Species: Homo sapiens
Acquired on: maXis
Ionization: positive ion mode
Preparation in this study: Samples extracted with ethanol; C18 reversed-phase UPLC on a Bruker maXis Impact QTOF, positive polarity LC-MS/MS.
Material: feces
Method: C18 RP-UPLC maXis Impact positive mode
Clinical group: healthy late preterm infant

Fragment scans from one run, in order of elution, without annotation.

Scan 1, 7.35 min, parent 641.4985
Abundant, > 30 %: [133.089, 89.062, 177.116]
Less abundant, 5–30 %: [85.104, 183.214, 117.093, 134.091, 221.143, 87.047, 113.135, 459.291, 340.226, 71.088, 357.240, 175.101, 127.151]
Low abundance, ≤ 5 %: [271.271, 97.105]

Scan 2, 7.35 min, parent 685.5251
Abundant, > 30 %: [133.089, 89.062, 177.115]
Less abundant, 5–30 %: [85.104, 183.214, 221.142, 117.094, 113.136, 685.525, 71.089, 682.457, 134.092, 178.120]
Low abundance, ≤ 5 %: [355.286, 141.166, 90.066, 127.152, 131.071]

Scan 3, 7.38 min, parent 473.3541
Abundant, > 30 %: [473.356]
Low abundance, ≤ 5 %: [133.089, 89.063, 450.299, 177.116, 471.352, 277.102, 251.085, 207.057, 318.212, 233.077]

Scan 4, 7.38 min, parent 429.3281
Abundant, > 30 %: [429.329]
Low abundance, ≤ 5 %: [133.089, 89.063, 251.086, 277.101, 85.031, 406.265, 426.367, 207.059, 427.370, 274.182, 337.177, 165.094, 189.046, 102.071, 233.071, 321.131]

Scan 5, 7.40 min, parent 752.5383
Abundant, > 30 %: [751.536, 752.539]

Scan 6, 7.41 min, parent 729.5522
Abundant, > 30 %: [133.089, 89.063, 177.117]
Less abundant, 5–30 %: [183.215, 85.105, 221.143, 87.046, 127.152, 113.135, 117.095, 315.296, 227.242, 265.169, 271.269, 134.092, 131.072, 99.119, 729.548]

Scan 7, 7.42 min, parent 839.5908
Abundant, > 30 %: [839.590]
Low abundance, ≤ 5 %: [133.089, 836.638, 89.063, 177.115]

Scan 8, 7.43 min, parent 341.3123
Abundant, > 30 %: [105.036, 163.079, 251.085, 135.121, 121.104, 207.057, 277.102, 95.088, 233.074, 109.105, 265.258, 247.247, 298.279, 181.042, 83.088, 318.213, 107.089]
Less abundant, 5–30 %: [149.135]

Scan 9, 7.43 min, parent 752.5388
Abundant, > 30 %: [751.535, 752.539]

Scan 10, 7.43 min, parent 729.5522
Abundant, > 30 %: [133.089, 89.062, 177.116]
Less abundant, 5–30 %: [183.215, 85.104, 221.144, 113.135, 117.094, 178.119, 271.268, 134.092, 729.554, 680.445, 127.151]
Low abundance, ≤ 5 %: [695.422, 99.119, 726.485, 87.046]

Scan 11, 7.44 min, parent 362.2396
Abundant, > 30 %: [362.239]
Less abundant, 5–30 %: [251.085, 277.101, 207.059, 233.076, 121.105, 95.089, 271.135, 266.261, 247.249, 340.225, 135.119, 149.138, 321.128, 161.068, 109.104, 265.258, 324.308]

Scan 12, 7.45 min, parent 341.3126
Abundant, > 30 %: [163.079, 105.036, 251.086, 121.104, 277.101, 207.057, 233.075, 95.088, 135.119, 318.212, 298.280, 109.105, 161.069, 81.073, 163.033, 149.135, 247.249]
Less abundant, 5–30 %: [107.088]

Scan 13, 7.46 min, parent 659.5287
Abundant, > 30 %: [133.089, 177.116, 89.063]
Less abundant, 5–30 %: [641.499, 183.214, 85.104, 221.144, 459.290, 642.502, 659.529, 271.269, 315.295, 113.134, 227.242, 134.093, 127.151, 117.094, 265.170]

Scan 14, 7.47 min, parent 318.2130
Abundant, > 30 %: [318.213, 251.086, 207.059, 277.102]
Less abundant, 5–30 %: [233.073, 181.042, 149.064, 163.032, 150.066, 183.083, 296.199, 189.048, 161.069, 205.096, 227.107, 225.069, 105.035, 145.019]

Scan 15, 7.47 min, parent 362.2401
Abundant, > 30 %: [362.240]
Less abundant, 5–30 %: [251.086, 277.103, 207.057, 340.227, 183.083, 321.129, 233.076, 95.087, 121.104, 161.070, 249.126, 181.040, 271.138, 135.120, 227.110, 163.033, 340.733]

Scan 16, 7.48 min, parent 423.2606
Abundant, > 30 %: [180.994, 152.998, 162.983]
Less abundant, 5–30 %: [199.005, 134.987, 237.058]
Low abundance, ≤ 5 %: [181.997]

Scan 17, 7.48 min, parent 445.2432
Abundant, > 30 %: [443.345]
Less abundant, 5–30 %: [445.244, 389.180, 315.105, 179.072]
Low abundance, ≤ 5 %: [259.040, 333.116]

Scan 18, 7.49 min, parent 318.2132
Abundant, > 30 %: [318.213, 251.085, 207.058, 277.101]
Less abundant, 5–30 %: [233.075, 205.094, 150.067, 149.063, 296.199, 161.069, 163.031, 183.082, 227.110, 106.039, 145.021, 225.071, 296.702, 189.047]

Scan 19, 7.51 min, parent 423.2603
Abundant, > 30 %: [180.994, 152.998, 162.983]
Less abundant, 5–30 %: [199.004, 134.987]
Low abundance, ≤ 5 %: [181.997, 237.057]

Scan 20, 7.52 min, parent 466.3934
Abundant, > 30 %: [89.063, 133.089, 180.994]
Less abundant, 5–30 %: [177.116, 252.174, 85.104, 283.182, 199.003, 152.998, 239.154, 162.983, 183.214, 71.089, 161.067, 107.073, 134.093, 188.072, 230.158]

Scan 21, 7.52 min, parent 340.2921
Abundant, > 30 %: [298.280, 280.271, 105.035, 163.079]
Less abundant, 5–30 %: [251.086, 299.285, 207.059, 281.274, 277.102, 142.162, 249.123, 154.126, 293.219, 318.213, 233.074, 340.291, 227.112, 95.089]

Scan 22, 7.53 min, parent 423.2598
Abundant, > 30 %: [180.993, 152.998, 162.983]
Less abundant, 5–30 %: [199.004, 134.987]
Low abundance, ≤ 5 %: [237.057, 181.997, 89.063]

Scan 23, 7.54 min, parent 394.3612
Abundant, > 30 %: [195.127, 89.063, 133.090]
Less abundant, 5–30 %: [177.116, 151.100, 85.104, 71.089, 251.086, 377.336, 225.068, 145.104]
Low abundance, ≤ 5 %: [378.346, 391.764, 207.022]

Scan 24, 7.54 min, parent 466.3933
Abundant, > 30 %: [89.063, 133.088, 177.116]
Less abundant, 5–30 %: [85.104, 180.993, 188.075, 71.089, 283.184, 252.172, 183.215, 159.095, 195.127, 134.093, 239.155, 162.982, 99.119, 97.105]
Low abundance, ≤ 5 %: [107.074]

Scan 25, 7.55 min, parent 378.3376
Abundant, > 30 %: [89.062, 133.089, 195.127, 85.105]
Less abundant, 5–30 %: [71.088, 367.203, 177.116, 151.101, 107.076, 285.072, 134.091, 215.029, 105.036]
Low abundance, ≤ 5 %: [230.155, 131.088, 121.103, 135.121, 157.107]

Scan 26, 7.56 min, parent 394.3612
Abundant, > 30 %: [89.063, 195.127, 133.089, 85.104]
Less abundant, 5–30 %: [177.117, 71.089, 151.102, 99.121, 134.089, 230.156, 196.131, 167.026, 107.089, 377.320, 105.035, 117.093]
Low abundance, ≤ 5 %: [97.107, 367.205]

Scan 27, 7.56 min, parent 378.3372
Abundant, > 30 %: [89.062, 133.090, 195.126]
Less abundant, 5–30 %: [85.104, 71.089, 118.089, 177.118, 151.102, 72.086, 196.134, 95.088, 230.152, 90.067, 134.092, 159.123, 131.087, 97.105]

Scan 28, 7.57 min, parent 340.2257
Abundant, > 30 %: [340.226, 251.086]
Less abundant, 5–30 %: [105.036, 207.058, 163.080, 233.073, 277.101, 318.214, 161.068, 249.121, 163.030, 321.129, 298.279, 189.045, 225.069, 227.109, 303.120, 183.082]

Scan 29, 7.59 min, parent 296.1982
Abundant, > 30 %: [296.198, 207.058, 251.086, 277.100, 233.073, 205.096]
Less abundant, 5–30 %: [163.029, 161.067, 183.082, 181.043, 189.047, 139.054, 148.062, 145.019, 274.185, 225.070, 119.004, 100.994]

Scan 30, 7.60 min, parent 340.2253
Abundant, > 30 %: [340.226, 105.036, 163.079, 277.103, 251.088, 207.058]
Less abundant, 5–30 %: [161.067, 233.074, 181.041, 249.122, 318.216, 189.045, 321.130, 338.118, 183.081, 205.094, 298.278, 163.033]

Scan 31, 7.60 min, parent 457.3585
Abundant, > 30 %: [457.358]
Less abundant, 5–30 %: [207.178, 229.163, 455.358, 233.159, 437.349]
Low abundance, ≤ 5 %: [189.167, 215.148, 247.177, 399.315, 438.353, 234.163, 230.165, 231.177, 248.179, 135.120, 133.105, 125.062]

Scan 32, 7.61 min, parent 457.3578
Abundant, > 30 %: [457.358]
Less abundant, 5–30 %: [207.178, 229.163, 455.361, 437.348, 233.157, 189.167]
Low abundance, ≤ 5 %: [247.174, 399.316, 215.147, 230.165, 438.353, 208.181, 231.180, 234.161, 133.104, 135.120, 175.115]

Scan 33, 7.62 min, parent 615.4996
Abundant, > 30 %: [133.089, 89.062, 177.115]
Less abundant, 5–30 %: [183.214, 597.469, 415.263, 221.142, 134.092, 315.296, 85.104, 271.269, 127.151, 615.500, 117.094]
Low abundance, ≤ 5 %: [598.475, 178.118, 416.264, 113.136]

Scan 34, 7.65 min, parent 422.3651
Abundant, > 30 %: [133.088, 89.062, 180.992]
Less abundant, 5–30 %: [177.114, 152.998, 239.153, 85.104, 162.983, 134.988, 195.124, 71.088, 151.100, 199.004, 134.093, 337.209, 97.105, 361.313, 181.999]

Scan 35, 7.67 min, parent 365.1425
Abundant, > 30 %: [365.144]
Less abundant, 5–30 %: [317.185, 335.194, 207.059, 362.739, 362.237, 233.070, 243.105]
Low abundance, ≤ 5 %: [336.205, 89.063, 251.090, 181.041]

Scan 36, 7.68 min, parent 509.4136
Abundant, > 30 %: [133.088, 89.063, 105.073, 149.064, 177.117, 249.116, 507.340]
Less abundant, 5–30 %: [507.369, 391.158, 507.235, 119.052, 87.047, 147.121, 121.104, 71.088, 109.104, 95.086, 283.178]

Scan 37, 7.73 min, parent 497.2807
Abundant, > 30 %: [497.282]
Less abundant, 5–30 %: [441.219, 133.089, 89.062]
Low abundance, ≤ 5 %: [395.209, 495.351, 442.224, 367.217, 177.116, 494.338, 367.146, 283.181, 423.212, 303.188, 495.269, 239.151, 385.155, 140.070]

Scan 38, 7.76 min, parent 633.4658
Abundant, > 30 %: [633.466]
Less abundant, 5–30 %: [133.088, 335.193, 630.249, 89.062, 144.080, 177.115, 631.254]
Low abundance, ≤ 5 %: [631.299, 317.186, 631.427, 333.192, 166.094, 337.110, 188.107, 377.221, 261.116, 336.198]

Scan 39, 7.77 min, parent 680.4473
Abundant, > 30 %: [677.494, 678.496, 365.143, 680.446]
Less abundant, 5–30 %: [337.110, 366.146]
Low abundance, ≤ 5 %: [338.113, 133.088]

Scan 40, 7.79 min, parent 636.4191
Abundant, > 30 %: [633.466, 636.419, 634.469]
Less abundant, 5–30 %: [133.089]
Low abundance, ≤ 5 %: [144.080, 177.115, 89.062]

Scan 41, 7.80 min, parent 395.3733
Abundant, > 30 %: [145.104, 159.119, 395.375, 133.102, 147.120, 95.087, 131.088, 109.103]
Less abundant, 5–30 %: [157.104, 105.073, 107.088, 121.104, 173.135, 213.168, 199.152, 81.074, 255.216, 161.135]

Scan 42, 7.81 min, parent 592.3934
Abundant, > 30 %: [589.439, 592.391, 590.442]
Low abundance, ≤ 5 %: [133.088, 89.062, 177.116]

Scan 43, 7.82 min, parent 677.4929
Abundant, > 30 %: [677.493]
Less abundant, 5–30 %: [365.142, 337.110]
Low abundance, ≤ 5 %: [366.144, 338.113]

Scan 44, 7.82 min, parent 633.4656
Abundant, > 30 %: [633.466]
Low abundance, ≤ 5 %: [133.089, 335.193, 631.431, 89.062, 631.303, 144.080, 177.117, 337.106, 630.247]

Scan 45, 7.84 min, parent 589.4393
Abundant, > 30 %: [589.439]
Low abundance, ≤ 5 %: [133.088, 89.062, 177.116, 144.078, 409.351, 333.193, 587.403, 377.217, 166.093]

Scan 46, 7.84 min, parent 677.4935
Abundant, > 30 %: [677.493, 365.142]
Less abundant, 5–30 %: [337.109, 366.145]
Low abundance, ≤ 5 %: [338.116, 675.460, 674.462]

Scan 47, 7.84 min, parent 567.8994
Abundant, > 30 %: [133.088, 177.115, 89.062, 144.081, 333.192]
Less abundant, 5–30 %: [166.093, 221.141, 565.382, 85.103, 377.218, 111.120, 421.249, 147.121, 419.233, 188.108, 399.274, 566.383, 71.087]

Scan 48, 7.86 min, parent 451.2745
Abundant, > 30 %: [451.275]
Less abundant, 5–30 %: [395.212, 205.162]
Low abundance, ≤ 5 %: [233.155, 89.062, 435.338, 229.162, 449.331, 383.337, 163.115, 215.147, 133.087, 396.215, 247.171, 283.206, 435.301, 163.151, 449.272]

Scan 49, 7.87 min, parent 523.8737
Abundant, > 30 %: [133.088, 89.061, 177.115, 144.080, 333.191]
Less abundant, 5–30 %: [521.346, 233.082, 521.387, 221.140, 289.164, 188.105, 377.223, 131.074, 421.250, 481.269, 166.095, 375.197, 522.359]

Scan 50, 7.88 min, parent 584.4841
Abundant, > 30 %: [133.088, 89.062, 177.116]
Less abundant, 5–30 %: [558.024, 197.230, 85.104, 567.457, 270.319, 371.230, 581.369, 584.481, 568.460, 178.122, 71.088, 582.366, 141.165, 311.192, 221.139]

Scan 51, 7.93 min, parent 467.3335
Abundant, > 30 %: [188.074, 465.341, 159.095]
Less abundant, 5–30 %: [205.100, 146.062, 189.076, 189.114]
Low abundance, ≤ 5 %: [184.951, 421.326, 186.948, 133.090, 109.104, 170.066, 142.069, 107.087, 206.102, 263.240, 453.346]

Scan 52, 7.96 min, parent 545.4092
Abundant, > 30 %: [545.412]
Low abundance, ≤ 5 %: [543.391, 337.110, 447.303, 331.204, 117.093, 542.366, 247.116, 157.101, 494.031]

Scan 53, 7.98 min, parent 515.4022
Abundant, > 30 %: [515.399, 331.221, 350.265]
Less abundant, 5–30 %: [513.366, 231.147, 350.766, 313.209, 223.051, 387.249, 112.031, 240.150, 149.011, 405.259, 131.004, 167.023, 359.265, 332.223]
Low abundance, ≤ 5 %: [193.128]

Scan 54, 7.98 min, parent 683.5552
Abundant, > 30 %: [681.467, 353.272, 366.144, 365.141]
Less abundant, 5–30 %: [367.200, 350.264, 354.275, 338.112, 337.109, 350.767, 367.149, 368.207, 231.147, 680.452]
Low abundance, ≤ 5 %: [339.117, 681.323, 681.363, 149.063]

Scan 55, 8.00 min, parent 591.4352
Abundant, > 30 %: [411.369]
Less abundant, 5–30 %: [412.372, 589.438]
Low abundance, ≤ 5 %: [413.376, 429.379]

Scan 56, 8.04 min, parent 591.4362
Abundant, > 30 %: [411.369, 589.439, 412.372]
Less abundant, 5–30 %: [591.441, 413.378]
Low abundance, ≤ 5 %: [429.380]

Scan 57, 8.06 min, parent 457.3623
Abundant, > 30 %: [455.360, 457.359, 421.353]
Less abundant, 5–30 %: [439.365, 437.349, 422.359, 121.103, 438.352]
Low abundance, ≤ 5 %: [403.344, 440.368, 175.151, 215.145, 109.105, 133.102, 187.151]

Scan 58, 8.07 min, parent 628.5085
Abundant, > 30 %: [133.088, 89.063, 177.114, 625.405]
Less abundant, 5–30 %: [625.047, 337.205, 626.395, 319.226, 285.289, 221.143, 335.228, 134.093, 149.060, 337.105, 415.275, 241.257, 85.105, 611.480]

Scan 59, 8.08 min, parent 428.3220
Abundant, > 30 %: [120.083, 166.088]
Less abundant, 5–30 %: [381.319, 121.085, 340.279, 428.322]
Low abundance, ≤ 5 %: [167.089, 95.088, 109.103, 149.061, 311.246, 81.072]

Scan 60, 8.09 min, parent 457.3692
Abundant, > 30 %: [455.359, 421.353]
Less abundant, 5–30 %: [439.364, 422.358, 437.346, 175.149, 215.144, 438.347, 133.103, 189.167]
Low abundance, ≤ 5 %: [403.344, 193.162, 440.369, 135.118, 107.086, 159.117, 137.135, 140.072]
